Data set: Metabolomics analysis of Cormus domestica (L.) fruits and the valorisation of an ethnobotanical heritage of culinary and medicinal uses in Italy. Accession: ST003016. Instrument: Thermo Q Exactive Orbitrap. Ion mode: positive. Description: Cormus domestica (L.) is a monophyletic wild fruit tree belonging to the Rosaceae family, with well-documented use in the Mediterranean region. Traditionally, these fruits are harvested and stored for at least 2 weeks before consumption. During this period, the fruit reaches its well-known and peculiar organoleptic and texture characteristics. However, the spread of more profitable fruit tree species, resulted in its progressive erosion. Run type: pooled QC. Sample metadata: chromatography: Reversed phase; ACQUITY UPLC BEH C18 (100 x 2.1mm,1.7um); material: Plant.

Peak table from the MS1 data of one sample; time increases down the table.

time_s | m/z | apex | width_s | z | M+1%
626 | 677.3719 | 1.2e6 | 2 | 1 | 36
626 | 649.4490 | 1.2e6 | 2 | 1 | 40
626 | 473.3446 | 6.7e6 | 2 | 1 | 24
626 | 561.3965 | 3.0e6 | 2 | 1 | 26
627 | 679.4176 | 1.1e6 | 2 | - | -
627 | 361.2346 | 1.8e6 | 3 | 1 | 26
627 | 357.2034 | 4.3e6 | 3 | 1 | 21
627 | 346.2715 | 2.4e6 | 2 | 1 | 23
627 | 267.2291 | 1.3e6 | 5 | - | -
627 | 335.2212 | 1.1e6 | 3 | - | -
627 | 305.2449 | 1.1e6 | 8 | - | -
628 | 315.2526 | 3.4e6 | 3 | 1 | 22
628 | 149.0231 | 1.9e6 | 13 | - | -
628 | 326.2454 | 1.3e6 | 8 | - | -
628 | 141.9583 | 1.2e6 | 2 | - | -
629 | 318.2192 | 1.0e7 | 3 | 1 | 24
629 | 388.1822 | 5.4e6 | 2 | 1 | 18
629 | 339.3370 | 3.1e6 | 2 | 1 | 26
629 | 392.1774 | 2.2e6 | 2 | 1 | 22
629 | 380.1874 | 2.1e6 | 2 | 1 | 24
629 | 299.2370 | 1.9e6 | 2 | 2 | 39
629 | 75.5602 | 1.8e6 | 2 | - | -
629 | 198.1851 | 1.7e6 | 2 | - | -
629 | 438.2198 | 1.6e6 | 2 | - | -
629 | 156.1381 | 1.6e6 | 2 | - | -
629 | 184.1694 | 1.6e6 | 2 | - | -
629 | 170.1537 | 1.5e6 | 2 | - | -
629 | 227.1250 | 1.4e6 | 43 | - | -
629 | 142.1225 | 1.3e6 | 2 | - | -
629 | 109.1010 | 1.2e6 | 3 | - | -
629 | 70.0647 | 1.1e6 | 2 | - | -
629 | 643.4720 | 1.0e6 | 1 | - | -
629 | 245.2261 | 5.9e6 | 2 | 1 | 26
629 | 348.2381 | 3.8e6 | 2 | 1 | 27
629 | 311.3056 | 3.7e6 | 2 | 1 | 26
629 | 432.2033 | 1.9e6 | 2 | 1 | 26
629 | 196.1694 | 1.2e6 | 2 | - | -
629 | 224.2008 | 1.1e6 | 2 | - | -
629 | 210.1850 | 1.1e6 | 2 | - | -
629 | 128.1068 | 1.0e6 | 2 | - | -
629 | 559.1310 | 3.3e6 | 2 | 1 | 52
629 | 554.1754 | 1.6e6 | 2 | 1 | 42
629 | 371.1013 | 1.4e6 | 2 | - | -
629 | 122.9747 | 1.0e6 | 99 | - | -
630 | 151.0963 | 1.3e6 | 4 | - | -
630 | 409.2665 | 1.3e6 | 5 | - | -
630 | 351.2502 | 2.1e6 | 3 | - | -
630 | 350.3261 | 2.0e6 | 4 | - | -
631 | 438.3786 | 4.8e6 | 4 | 1 | 22
631 | 482.4048 | 4.5e6 | 5 | 1 | 28
631 | 394.3524 | 4.3e6 | 4 | 1 | 22
631 | 526.4309 | 4.2e6 | 5 | 1 | 32
631 | 619.4385 | 3.1e6 | 5 | 1 | 38
631 | 614.4834 | 2.1e6 | 5 | 1 | 37
631 | 377.3257 | 2.0e6 | 4 | 1 | 25
631 | 658.5093 | 1.2e6 | 5 | 1 | 48
631 | 707.4907 | 1.1e6 | 6 | 1 | 45
631 | 531.3862 | 7.7e6 | 5 | 1 | 29
631 | 575.4123 | 5.2e6 | 5 | 1 | 31
631 | 570.4571 | 2.8e6 | 5 | 1 | 34
631 | 277.2136 | 2.6e6 | 2 | - | -
631 | 663.4647 | 2.1e6 | 5 | 1 | 42
631 | 195.1225 | 1.0e6 | 4 | - | -
631 | 267.6468 | 6.2e6 | 2 | 2 | 25
631 | 433.3649 | 3.0e6 | 3 | 1 | 29
632 | 586.3091 | 2.3e6 | 2 | 1 | 29
632 | 476.2744 | 8.3e6 | 2 | 1 | 25
632 | 246.6232 | 1.6e6 | 2 | 2 | 34
632 | 498.2564 | 1.4e6 | 2 | - | -
632 | 461.3597 | 1.5e6 | 3 | 1 | 29
632 | 353.2296 | 1.3e6 | 2 | - | -
633 | 337.2711 | 9.1e6 | 2 | 1 | 19
633 | 352.2157 | 3.2e6 | 2 | - | -
633 | 313.3211 | 1.1e6 | 2 | - | -
633 | 325.2349 | 1.0e6 | 2 | - | -
633 | 297.2786 | 2.5e6 | 2 | 1 | 17
633 | 306.2192 | 1.8e6 | 2 | - | -
633 | 387.2530 | 1.2e6 | 5 | - | -
633 | 481.3133 | 1.3e6 | 2 | - | -
634 | 121.0171 | 2.1e6 | 99 | - | -
634 | 337.3074 | 2.0e6 | 2 | 1 | 23
634 | 441.2821 | 1.6e6 | 5 | 1 | 26
635 | 375.3231 | 9.8e6 | 2 | 1 | 27
635 | 353.3412 | 2.2e6 | 2 | 1 | 29
635 | 323.2555 | 1.4e6 | 2 | - | -
635 | 339.2505 | 1.3e6 | 3 | - | -
635 | 499.1278 | 2.2e6 | 3 | 1 | 40
636 | 522.3550 | 5.5e6 | 2 | 1 | 31
636 | 544.3369 | 4.5e6 | 2 | 1 | 29
636 | 351.2503 | 2.3e6 | 3 | - | -
636 | 280.6547 | 2.2e6 | 2 | 2 | 25
636 | 149.0230 | 1.3e6 | 2 | - | -
636 | 372.3104 | 1.2e6 | 2 | - | -
636 | 393.2398 | 1.2e6 | 2 | - | -
636 | 323.1955 | 1.1e6 | 2 | - | -
637 | 409.2664 | 1.1e6 | 2 | 2 | 49
637 | 431.2793 | 1.0e6 | 2 | 2 | 42
637 | 353.2295 | 1.1e6 | 2 | - | -
638 | 328.2608 | 7.9e6 | 4 | 1 | 21
638 | 368.4248 | 2.2e6 | 3 | 1 | 33
638 | 311.2555 | 5.3e6 | 3 | 1 | 18
638 | 306.2789 | 2.9e6 | 4 | 1 | 22
638 | 570.4569 | 1.4e6 | 3 | - | -
638 | 439.3567 | 1.0e7 | 4 | 1 | 32
638 | 399.3078 | 8.2e6 | 3 | - | -
638 | 479.3492 | 5.5e6 | 4 | 1 | 33
638 | 191.1792 | 3.1e6 | 4 | 1 | 18
638 | 526.4309 | 2.4e6 | 2 | - | -
638 | 482.4048 | 2.1e6 | 2 | - | -
638 | 282.2214 | 1.8e6 | 3 | 1 | 25
638 | 149.0231 | 1.7e6 | 12 | - | -
638 | 394.3526 | 1.6e6 | 2 | - | -
638 | 417.2971 | 1.5e6 | 2 | 1 | 29
639 | 438.3786 | 2.0e6 | 2 | 1 | 28
639 | 632.4730 | 1.9e6 | 2 | 1 | 37
639 | 501.3310 | 1.6e6 | 4 | 1 | 32
639 | 681.4546 | 1.6e6 | 3 | 1 | 41
639 | 588.4466 | 1.6e6 | 2 | 1 | 39
639 | 356.2851 | 1.5e6 | 2 | - | -
639 | 544.4204 | 1.4e6 | 2 | - | -
639 | 725.4807 | 1.2e6 | 3 | 1 | 44
639 | 676.4992 | 1.2e6 | 2 | 1 | 43
639 | 505.3495 | 4.0e6 | 3 | 1 | 31
639 | 549.3757 | 4.0e6 | 2 | 1 | 38
639 | 461.3233 | 3.7e6 | 2 | 1 | 23
639 | 593.4019 | 3.6e6 | 2 | 1 | 36
639 | 637.4281 | 2.5e6 | 3 | 1 | 38
639 | 130.1589 | 1.0e7 | 14 | - | -
639 | 340.2157 | 8.2e6 | 2 | 1 | 17
639 | 511.5194 | 5.9e6 | 2 | 1 | 32
639 | 294.2192 | 3.8e6 | 3 | 1 | 24
639 | 101.0082 | 2.9e6 | 101 | - | -
639 | 301.3212 | 2.9e6 | 2 | 1 | 17
639 | 346.2325 | 1.6e6 | 2 | - | -
639 | 141.9584 | 1.3e6 | 19 | - | -
639 | 396.2083 | 1.2e6 | 2 | - | -
639 | 467.2976 | 1.2e6 | 4 | - | -
639 | 372.2415 | 1.0e6 | 2 | - | -
639 | 405.3336 | 4.3e6 | 3 | 1 | 27
639 | 449.3598 | 2.5e6 | 5 | 1 | 24
640 | 316.2610 | 1.2e6 | 3 | - | -
640 | 401.2659 | 2.8e6 | 2 | 1 | 22
640 | 379.2834 | 1.1e6 | 2 | - | -
640 | 295.2629 | 1.1e6 | 3 | - | -
640 | 457.3671 | 2.9e6 | 3 | 1 | 39
640 | 376.3179 | 1.1e6 | 2 | - | -
640 | 411.3617 | 1.1e6 | 3 | - | -
641 | 445.3648 | 3.2e6 | 2 | 1 | 28
641 | 131.9612 | 1.8e6 | 142 | - | -
641 | 325.2712 | 5.3e6 | 5 | 1 | 21
641 | 677.4797 | 1.2e6 | 5 | - | -
642 | 545.4015 | 4.1e6 | 5 | 1 | 29
642 | 220.9343 | 2.6e6 | 22 | - | -
642 | 152.9469 | 1.7e6 | 23 | - | -
642 | 313.2732 | 1.7e6 | 4 | 1 | 22
642 | 105.0396 | 1.5e6 | 101 | - | -
642 | 584.4727 | 1.1e6 | 6 | 1 | 41
642 | 457.3495 | 9.2e6 | 5 | 1 | 27
642 | 501.3757 | 6.4e6 | 5 | 1 | 29
642 | 408.3681 | 1.5e6 | 3 | 1 | 22
642 | 104.1068 | 1.1e6 | 2 | - | -
642 | 348.2868 | 1.0e6 | 1 | - | -
642 | 75.0440 | 9.5e6 | 39 | - | -
642 | 290.2451 | 4.5e6 | 2 | 1 | 19
642 | 496.4201 | 2.1e6 | 5 | 1 | 27
642 | 540.4462 | 1.8e6 | 3 | 1 | 32
642 | 452.3939 | 1.7e6 | 5 | - | -
643 | 268.2635 | 5.8e6 | 2 | - | -
643 | 313.3204 | 5.5e6 | 3 | - | -
643 | 341.3529 | 4.0e6 | 3 | 1 | 29
643 | 325.3215 | 1.8e6 | 3 | - | -
643 | 484.3243 | 3.0e6 | 2 | 1 | 30
643 | 393.1974 | 2.3e6 | 3 | - | -
644 | 70.5685 | 4.1e6 | 2 | - | -
644 | 394.1929 | 4.0e6 | 3 | 1 | 25
644 | 305.2792 | 2.4e6 | 2 | - | -
644 | 73.2394 | 2.1e6 | 2 | - | -
644 | 381.2072 | 2.1e6 | 2 | - | -
644 | 114.0912 | 1.4e6 | 3 | - | -
644 | 198.1849 | 1.4e6 | 2 | - | -
644 | 458.1851 | 1.3e6 | 3 | - | -
644 | 76.3148 | 1.2e6 | 2 | - | -
644 | 370.2247 | 1.0e6 | 3 | - | -
644 | 301.2524 | 6.0e6 | 2 | 2 | 55
644 | 441.8882 | 5.9e6 | 2 | 2 | 70
644 | 247.2419 | 5.6e6 | 2 | 1 | 21
644 | 361.2348 | 5.5e6 | 2 | 1 | 23
644 | 647.5024 | 5.5e6 | 2 | 1 | 50
644 | 76.0640 | 4.8e6 | 2 | - | -
644 | 582.5235 | 3.9e6 | 2 | 2 | 76
644 | 382.2794 | 3.5e6 | 3 | 1 | 32
644 | 440.2356 | 3.2e6 | 3 | 1 | 37
644 | 723.1586 | 2.4e6 | 1 | 2 | 108
644 | 633.4539 | 2.1e6 | 5 | 1 | 37
644 | 502.2063 | 2.0e6 | 3 | - | -
644 | 671.4686 | 2.0e6 | 2 | 1 | 43
644 | 212.2006 | 1.8e6 | 2 | - | -
644 | 226.2163 | 1.8e6 | 2 | - | -
644 | 631.5255 | 1.6e6 | 2 | 1 | 64
644 | 170.1537 | 1.5e6 | 2 | - | -
